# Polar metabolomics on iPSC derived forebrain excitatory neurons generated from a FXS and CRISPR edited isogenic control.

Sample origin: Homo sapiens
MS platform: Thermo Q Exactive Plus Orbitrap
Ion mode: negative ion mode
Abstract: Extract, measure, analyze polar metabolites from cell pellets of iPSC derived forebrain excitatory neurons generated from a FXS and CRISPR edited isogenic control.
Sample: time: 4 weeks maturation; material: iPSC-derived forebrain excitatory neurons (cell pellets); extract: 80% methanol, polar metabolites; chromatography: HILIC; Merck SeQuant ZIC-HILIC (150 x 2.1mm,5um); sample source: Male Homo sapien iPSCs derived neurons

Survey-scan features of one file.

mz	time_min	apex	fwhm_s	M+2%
89.023	8.88	4.3e5	19	-
175.037	8.88	3.5e5	11	-
371.071	8.89	3.1e5	10	-
174.040	8.91	9.2e7	14	1
130.050	8.91	6.4e6	14	-
91.029	8.91	5.9e5	9	-
75.007	8.91	2.6e5	14	-
304.115	8.91	2.3e5	11	-
88.039	8.93	2.3e6	10	-
114.055	8.93	1.1e6	6	-
112.039	8.93	6.6e5	11	-
78.958	8.93	5.9e5	6	-
118.050	8.95	2.7e5	6	-
130.086	8.98	9.4e5	4	-
116.070	8.98	6.2e5	167	-
96.968	9.03	1.7e6	17	-
182.058	9.03	1.2e6	16	-
88.039	9.05	2.5e6	10	-
78.958	9.05	8.7e5	9	-
93.033	9.05	4.6e5	30	-
91.029	9.05	2.7e5	7	-
132.029	9.07	1.6e7	13	-
244.059	9.07	6.1e5	16	-
115.002	9.07	5.8e5	10	-
80.964	9.07	3.2e5	32	-
287.050	9.08	3.9e5	9	1
92.024	9.10	2.6e5	10	-
154.011	9.10	2.3e5	13	-
91.029	9.12	3.5e5	6	-
154.061	9.24	1.5e6	9	5
91.029	9.24	4.3e5	6	-
93.033	9.24	4.3e5	9	-
169.097	9.24	2.3e5	28	-
106.040	9.27	3.4e6	19	-
107.035	9.27	2.2e6	19	-
132.056	9.27	1.1e6	16	-
131.035	9.27	6.4e5	30	-
121.051	9.27	4.8e5	14	-
130.040	9.27	3.7e5	38	-
90.008	9.27	3.5e5	19	-
